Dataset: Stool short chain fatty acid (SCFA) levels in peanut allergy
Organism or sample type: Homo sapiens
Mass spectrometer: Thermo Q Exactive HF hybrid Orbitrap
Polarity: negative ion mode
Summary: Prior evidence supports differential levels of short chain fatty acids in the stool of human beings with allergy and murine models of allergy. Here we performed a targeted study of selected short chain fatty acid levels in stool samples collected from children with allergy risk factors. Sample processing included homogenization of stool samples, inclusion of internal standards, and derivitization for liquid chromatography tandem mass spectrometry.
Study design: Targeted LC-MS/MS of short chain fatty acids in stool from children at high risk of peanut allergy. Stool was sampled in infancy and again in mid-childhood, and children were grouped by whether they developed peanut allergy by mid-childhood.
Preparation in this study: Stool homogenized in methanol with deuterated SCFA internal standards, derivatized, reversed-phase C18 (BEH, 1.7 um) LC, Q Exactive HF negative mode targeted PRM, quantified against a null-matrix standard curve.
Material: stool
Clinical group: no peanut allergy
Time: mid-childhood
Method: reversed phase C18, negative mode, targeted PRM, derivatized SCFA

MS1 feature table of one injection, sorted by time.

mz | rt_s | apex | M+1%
194.9267 | 297 | 4.6e3 | -
433.8368 | 297 | 4.6e3 | -
311.8338 | 297 | 4.0e3 | -
244.9603 | 298 | 5.9e3 | -
248.8910 | 298 | 5.0e3 | -
154.9457 | 298 | 4.2e3 | -
158.9902 | 298 | 4.0e3 | -
257.0491 | 298 | 4.4e3 | -
184.8966 | 298 | 4.6e3 | -
208.9732 | 298 | 4.7e3 | -
303.9378 | 298 | 4.3e3 | -
191.1073 | 299 | 5.8e3 | -
363.8761 | 299 | 4.0e3 | -
186.1130 | 299 | 1.1e4 | -
207.9840 | 299 | 7.0e3 | -
385.8681 | 299 | 4.0e3 | -
235.9902 | 299 | 1.4e4 | -
227.0383 | 299 | 8.6e3 | -
244.9478 | 299 | 5.1e3 | -
181.9168 | 299 | 5.0e3 | -
340.8864 | 299 | 4.8e3 | -
249.0301 | 299 | 4.6e3 | -
160.8412 | 299 | 4.3e3 | -
210.9496 | 299 | 4.2e3 | -
424.0616 | 300 | 8.3e3 | -
174.9963 | 300 | 7.3e3 | -
353.8570 | 300 | 5.4e3 | -
164.0458 | 300 | 4.4e3 | -
285.9270 | 300 | 4.2e3 | -
224.9130 | 300 | 5.9e3 | -
259.9096 | 300 | 5.1e3 | -
336.8910 | 300 | 4.9e3 | -
195.9242 | 300 | 4.1e3 | -
252.8834 | 300 | 5.1e3 | -
162.8383 | 300 | 4.7e3 | -
179.0344 | 300 | 4.7e3 | -
198.8850 | 301 | 5.6e3 | -
283.9543 | 301 | 4.7e3 | -
316.8875 | 301 | 5.1e3 | -
373.9056 | 301 | 4.3e3 | -
378.0559 | 301 | 4.2e3 | -
182.9211 | 301 | 6.6e3 | -
261.9199 | 301 | 3.9e3 | -
402.8991 | 302 | 5.4e3 | -
214.8919 | 302 | 4.1e3 | -
195.9066 | 302 | 4.0e3 | -
320.8911 | 302 | 5.2e3 | -
255.9219 | 302 | 5.1e3 | -
200.1288 | 302 | 4.9e3 | -
255.9511 | 302 | 4.8e3 | -
255.8818 | 302 | 4.8e3 | -
244.8881 | 302 | 4.3e3 | -
342.0945 | 302 | 9.2e3 | -
328.8947 | 302 | 5.8e3 | -
378.1787 | 302 | 4.9e3 | -
289.8904 | 302 | 4.5e3 | -
295.9055 | 302 | 4.2e3 | -
204.9663 | 302 | 3.7e3 | -
327.9214 | 302 | 7.8e3 | -
285.9270 | 302 | 5.5e3 | -
263.8896 | 302 | 4.9e3 | -
194.9882 | 302 | 4.8e3 | -
230.8998 | 303 | 5.7e3 | -
353.8550 | 303 | 4.4e3 | -
223.0915 | 303 | 4.4e3 | -
256.9207 | 303 | 4.1e3 | -
196.9465 | 303 | 1.7e4 | -
274.9605 | 303 | 3.8e3 | -
235.8613 | 303 | 1.4e4 | -
198.0461 | 303 | 5.2e3 | -
277.9368 | 303 | 4.8e3 | -
395.9617 | 303 | 4.6e3 | -
383.8518 | 303 | 4.2e3 | -
155.0305 | 303 | 4.0e3 | -
174.9141 | 303 | 8.2e3 | -
248.8911 | 303 | 5.2e3 | -
170.8701 | 303 | 5.0e3 | -
316.8876 | 303 | 5.0e3 | -
211.0972 | 303 | 4.8e3 | -
303.9322 | 303 | 4.6e3 | -
154.9320 | 303 | 4.0e3 | -
247.8849 | 303 | 3.8e3 | -
468.8972 | 304 | 7.3e3 | -
194.9461 | 304 | 5.2e3 | -
464.8789 | 304 | 5.1e3 | -
158.0144 | 304 | 5.0e3 | -
333.9297 | 304 | 5.0e3 | -
161.0448 | 304 | 4.4e3 | -
342.9478 | 304 | 4.1e3 | -
228.9939 | 304 | 4.0e3 | -
329.9374 | 304 | 3.9e3 | -
425.0722 | 304 | 7.5e3 | -
237.8975 | 304 | 7.3e3 | -
184.8949 | 304 | 5.2e3 | -
405.8767 | 304 | 4.9e3 | -
392.8699 | 304 | 4.1e3 | -
226.9003 | 304 | 5.5e3 | -
213.0223 | 304 | 4.3e3 | -
160.8412 | 304 | 3.9e3 | -
225.1129 | 304 | 1.8e4 | -
365.8894 | 304 | 6.8e3 | -
354.8962 | 304 | 6.6e3 | -
242.8873 | 304 | 5.8e3 | -
216.9092 | 304 | 4.0e3 | -
237.9075 | 305 | 5.7e3 | -
433.8370 | 305 | 4.1e3 | -
340.8864 | 305 | 4.0e3 | -
289.8903 | 305 | 4.0e3 | -
207.9842 | 305 | 7.0e3 | -
235.9909 | 305 | 1.4e4 | -
363.8761 | 305 | 4.4e3 | -
382.8386 | 305 | 4.2e3 | -
200.0924 | 305 | 3.8e3 | -
244.9478 | 306 | 4.6e3 | -
240.8707 | 306 | 4.2e3 | -
180.9295 | 306 | 6.3e3 | -
181.9169 | 306 | 4.7e3 | -
336.8911 | 306 | 4.5e3 | -
174.9143 | 306 | 5.0e3 | -
154.8977 | 307 | 5.7e3 | -
333.0184 | 307 | 5.3e3 | -
215.9263 | 307 | 5.2e3 | -
218.9341 | 307 | 4.4e3 | -
155.0454 | 307 | 5.3e3 | -
163.0393 | 307 | 5.2e3 | -
435.0832 | 307 | 6.1e3 | -
186.8875 | 307 | 5.9e3 | -
376.9041 | 307 | 4.5e3 | -
320.8644 | 307 | 4.2e3 | -
324.9429 | 307 | 3.7e3 | -
231.8632 | 308 | 5.4e3 | -
323.1000 | 308 | 8.5e3 | -
255.8819 | 308 | 5.4e3 | -
194.9268 | 308 | 3.9e3 | -
235.8631 | 308 | 1.2e4 | -
157.8716 | 308 | 9.9e3 | -
191.9312 | 308 | 7.6e3 | -
261.8926 | 308 | 5.5e3 | -
204.9663 | 308 | 5.2e3 | -
402.8990 | 308 | 4.9e3 | -
257.0491 | 308 | 4.5e3 | -
208.9733 | 308 | 4.2e3 | -
283.9544 | 308 | 4.2e3 | -
259.9098 | 309 | 4.5e3 | -
329.9375 | 309 | 4.3e3 | -
341.9059 | 309 | 6.0e3 | -
174.0014 | 309 | 5.9e3 | -
196.8942 | 309 | 4.8e3 | -
179.0344 | 309 | 5.3e3 | -
200.9402 | 309 | 4.2e3 | -
171.0193 | 309 | 5.4e3 | -
194.9366 | 309 | 5.2e3 | -
436.8776 | 309 | 4.4e3 | -
180.9229 | 310 | 1.1e4 | -
174.9154 | 310 | 5.5e3 | -
218.9701 | 310 | 4.6e3 | -
189.0296 | 310 | 4.2e3 | -
207.0660 | 310 | 8.8e3 | -
180.9301 | 310 | 7.0e3 | -
267.0465 | 310 | 5.5e3 | -
181.9313 | 310 | 3.8e3 | -
235.9902 | 310 | 1.3e4 | -
326.0633 | 310 | 1.3e4 | -
174.9966 | 310 | 8.5e3 | -
348.0565 | 310 | 7.0e3 | -
249.0303 | 310 | 5.4e3 | -
159.8686 | 310 | 5.4e3 | -
199.0971 | 310 | 5.0e3 | -
255.9220 | 310 | 4.8e3 | -
365.0042 | 310 | 3.7e3 | -
489.8714 | 311 | 5.4e3 | -
159.9644 | 311 | 4.7e3 | -
383.8518 | 311 | 3.9e3 | -
264.0762 | 311 | 2.2e4 | -
164.9286 | 311 | 7.4e3 | -
198.1131 | 311 | 6.7e3 | -
161.0448 | 311 | 3.8e3 | -
359.9697 | 311 | 2.4e4 | -
165.0185 | 311 | 1.6e4 | -
323.0345 | 311 | 6.7e3 | -
381.0149 | 311 | 5.4e3 | -
173.1177 | 311 | 5.1e3 | -
296.8905 | 311 | 4.4e3 | -
159.0848 | 311 | 4.1e3 | -
321.0374 | 311 | 2.2e4 | -
360.9779 | 311 | 2.2e4 | -
362.9755 | 311 | 1.7e4 | -
393.0370 | 311 | 1.6e4 | -
361.0465 | 311 | 1.5e4 | -
475.9889 | 311 | 1.4e4 | -
361.0559 | 311 | 1.2e4 | -
287.9131 | 311 | 5.0e3 | -
396.9541 | 311 | 5.0e3 | -
204.9365 | 311 | 4.8e3 | -
249.9188 | 311 | 4.8e3 | -
242.8874 | 311 | 4.6e3 | -
383.0284 | 311 | 4.5e3 | -
213.8874 | 311 | 4.3e3 | -
340.8864 | 311 | 4.2e3 | -
303.9377 | 311 | 4.1e3 | -
361.9675 | 312 | 1.6e4 | -
157.8717 | 312 | 1.1e4 | -
467.0412 | 312 | 1.0e4 | -
316.9062 | 312 | 9.4e3 | -
157.0862 | 312 | 5.5e3 | -
226.9006 | 312 | 5.2e3 | -
288.9535 | 312 | 4.8e3 | -
397.9727 | 312 | 4.6e3 | -
364.9726 | 312 | 4.4e3 | -
263.8896 | 312 | 4.3e3 | -
389.0252 | 312 | 8.6e3 | -
398.9517 | 312 | 6.0e3 | -
461.0247 | 312 | 5.9e3 | -
255.8819 | 312 | 4.4e3 | -
201.9057 | 312 | 5.4e3 | -
294.9856 | 312 | 5.2e3 | -
154.9457 | 312 | 4.6e3 | -
316.8876 | 312 | 4.2e3 | -
184.8954 | 312 | 3.9e3 | -
300.9194 | 312 | 3.8e3 | -
175.9681 | 312 | 7.1e3 | -
226.0696 | 312 | 6.0e3 | -
231.8712 | 312 | 4.9e3 | -
393.8498 | 312 | 4.8e3 | -
255.8223 | 312 | 4.5e3 | -
154.0137 | 312 | 3.8e3 | -
259.9096 | 313 | 4.1e3 | -
248.9095 | 313 | 5.4e3 | -
198.8849 | 313 | 4.7e3 | -
218.9632 | 313 | 4.4e3 | -
180.9229 | 313 | 9.7e3 | -
189.8885 | 313 | 5.0e3 | -
303.9323 | 313 | 4.8e3 | -
285.9271 | 313 | 4.7e3 | -
405.8767 | 313 | 4.4e3 | -
195.0601 | 313 | 5.2e3 | -
166.9071 | 313 | 4.1e3 | -
268.9073 | 314 | 4.0e3 | -
208.9733 | 314 | 3.8e3 | -
267.0466 | 314 | 5.8e3 | -
492.8062 | 314 | 4.4e3 | -
390.8747 | 314 | 3.7e3 | -
319.8880 | 314 | 5.0e3 | -
213.0224 | 314 | 4.6e3 | -
242.8875 | 314 | 3.7e3 | -
240.8708 | 315 | 4.1e3 | -
324.9429 | 315 | 3.9e3 | -
207.8777 | 315 | 6.3e3 | -
328.8947 | 315 | 4.4e3 | -
235.8613 | 315 | 1.2e4 | -
174.9141 | 315 | 7.4e3 | -
248.8911 | 315 | 4.8e3 | -
395.9617 | 315 | 4.6e3 | -
438.8744 | 315 | 4.2e3 | -
204.9664 | 315 | 4.1e3 | -
418.8464 | 315 | 4.0e3 | -
235.9623 | 315 | 4.0e3 | -
343.8939 | 316 | 5.0e3 | -
436.8777 | 316 | 5.0e3 | -
163.8966 | 316 | 4.5e3 | -
431.0988 | 316 | 1.2e4 | -
468.8972 | 316 | 5.3e3 | -
316.8749 | 316 | 4.5e3 | -
402.8992 | 316 | 4.3e3 | -
294.9856 | 316 | 5.1e3 | -
348.8596 | 316 | 4.5e3 | -
210.9496 | 316 | 3.8e3 | -
154.0137 | 317 | 4.9e3 | -
433.8372 | 317 | 4.0e3 | -
342.9479 | 317 | 3.8e3 | -
170.8702 | 317 | 3.8e3 | -
303.1677 | 317 | 6.2e3 | -
333.0185 | 317 | 3.7e3 | -
166.9261 | 317 | 8.7e3 | -
382.8387 | 318 | 4.5e3 | -
196.9465 | 318 | 1.8e4 | -
408.1031 | 318 | 5.8e3 | -
405.8768 | 318 | 3.9e3 | -
198.0461 | 319 | 5.3e3 | -
257.8194 | 319 | 4.8e3 | -
159.8860 | 319 | 4.6e3 | -
264.9096 | 319 | 4.0e3 | -
208.9733 | 319 | 5.1e3 | -
285.8533 | 319 | 3.8e3 | -
168.9232 | 319 | 4.8e3 | -
194.9461 | 319 | 4.4e3 | -
462.8795 | 319 | 4.1e3 | -
201.0765 | 319 | 4.1e3 | -
395.9090 | 319 | 4.7e3 | -
354.8962 | 319 | 4.4e3 | -
218.9342 | 319 | 4.0e3 | -
249.0301 | 320 | 5.3e3 | -
298.9405 | 320 | 4.6e3 | -
420.2735 | 320 | 8.6e3 | -
235.9624 | 320 | 5.3e3 | -
204.9366 | 320 | 4.4e3 | -
198.8849 | 320 | 3.8e3 | -
187.8731 | 321 | 5.4e3 | -
363.8763 | 321 | 4.7e3 | -
289.8906 | 321 | 4.0e3 | -
266.0423 | 321 | 6.9e3 | -
254.9058 | 321 | 3.7e3 | -
180.9230 | 321 | 9.0e3 | -
227.1287 | 321 | 6.7e3 | -
185.9156 | 321 | 5.9e3 | -
340.8865 | 321 | 5.2e3 | -
492.8062 | 321 | 4.9e3 | -
376.9042 | 321 | 4.9e3 | -
259.9098 | 321 | 4.1e3 | -
300.9195 | 321 | 3.8e3 | -
268.0943 | 322 | 4.3e3 | -
198.9662 | 322 | 4.1e3 | -
248.8907 | 322 | 3.9e3 | -
216.9093 | 322 | 3.8e3 | -
352.0767 | 322 | 7.7e3 | -
416.8473 | 322 | 4.8e3 | -
268.1134 | 322 | 2.1e4 | -
382.1065 | 322 | 1.2e4 | -
278.9216 | 322 | 9.8e3 | -
178.9207 | 322 | 4.1e3 | -
433.8372 | 322 | 4.0e3 | -
211.9078 | 322 | 3.8e3 | -
162.8384 | 322 | 3.7e3 | -
238.0833 | 323 | 2.0e4 | -
379.0876 | 323 | 1.8e4 | -
172.9819 | 323 | 4.5e3 | -
159.0848 | 323 | 3.7e3 | -
265.0945 | 323 | 2.2e4 | -
303.9323 | 323 | 4.2e3 | -
201.0765 | 323 | 3.9e3 | -
207.9839 | 323 | 6.2e3 | -
180.9305 | 323 | 5.9e3 | -
196.8943 | 323 | 5.3e3 | -
235.9902 | 324 | 1.2e4 | -
174.9964 | 324 | 8.1e3 | -
198.8850 | 324 | 5.1e3 | -
328.8948 | 324 | 4.9e3 | -
489.8716 | 324 | 4.7e3 | -
398.8871 | 324 | 4.2e3 | -
180.8123 | 324 | 4.2e3 | -
204.9664 | 324 | 4.1e3 | -
184.8953 | 324 | 3.9e3 | -
289.8858 | 324 | 3.8e3 | -
157.8716 | 324 | 1.0e4 | -
283.9545 | 324 | 4.2e3 | -
342.9480 | 324 | 4.0e3 | -
157.0862 | 324 | 4.5e3 | -
226.9007 | 324 | 5.6e3 | -
207.9186 | 325 | 6.8e3 | -
275.9940 | 325 | 5.8e3 | -
166.0138 | 325 | 5.6e3 | -
332.9324 | 325 | 5.9e3 | -
377.8580 | 325 | 5.5e3 | -
204.9365 | 325 | 4.8e3 | -
196.9435 | 325 | 4.2e3 | -
333.0186 | 325 | 3.9e3 | -
223.0472 | 326 | 2.3e4 | -
163.0393 | 326 | 5.4e3 | -
291.0350 | 326 | 4.8e3 | -
365.8896 | 326 | 4.5e3 | -
235.8611 | 326 | 1.0e4 | -
248.8905 | 327 | 4.2e3 | -
154.9457 | 327 | 4.1e3 | -
385.8682 | 327 | 3.7e3 | -
298.9422 | 327 | 6.1e3 | -
340.8865 | 327 | 4.8e3 | -
198.0461 | 327 | 3.8e3 | -
368.8900 | 328 | 9.2e3 | -
354.8963 | 328 | 5.4e3 | -
316.8750 | 328 | 4.5e3 | -
160.9145 | 328 | 4.3e3 | -
325.9067 | 328 | 4.1e3 | -
440.8901 | 328 | 5.7e3 | -
187.0607 | 328 | 4.8e3 | -
231.8712 | 328 | 4.1e3 | -
341.9060 | 328 | 3.7e3 | -
207.0118 | 328 | 8.7e3 | -
181.9169 | 328 | 5.2e3 | -
268.9073 | 328 | 4.4e3 | -
173.1177 | 328 | 4.3e3 | -
462.8794 | 328 | 4.1e3 | -
287.9129 | 328 | 3.9e3 | -
274.9605 | 328 | 3.8e3 | -
328.8948 | 328 | 5.0e3 | -
322.9564 | 329 | 1.6e4 | -
225.0646 | 329 | 1.2e4 | -
354.0261 | 329 | 4.6e3 | -
161.0449 | 329 | 4.5e3 | -
368.9905 | 329 | 1.4e4 | -
262.0416 | 329 | 8.4e3 | -
360.0431 | 329 | 8.4e3 | -
321.9665 | 329 | 5.5e3 | -
216.0129 | 329 | 4.2e3 | -
323.9096 | 329 | 4.1e3 | -
436.9781 | 329 | 8.5e3 | -
322.0449 | 329 | 6.6e3 | -
160.9147 | 329 | 5.1e3 | -
324.9540 | 329 | 4.2e3 | -
159.8860 | 329 | 3.7e3 | -
287.0637 | 330 | 2.3e4 | -
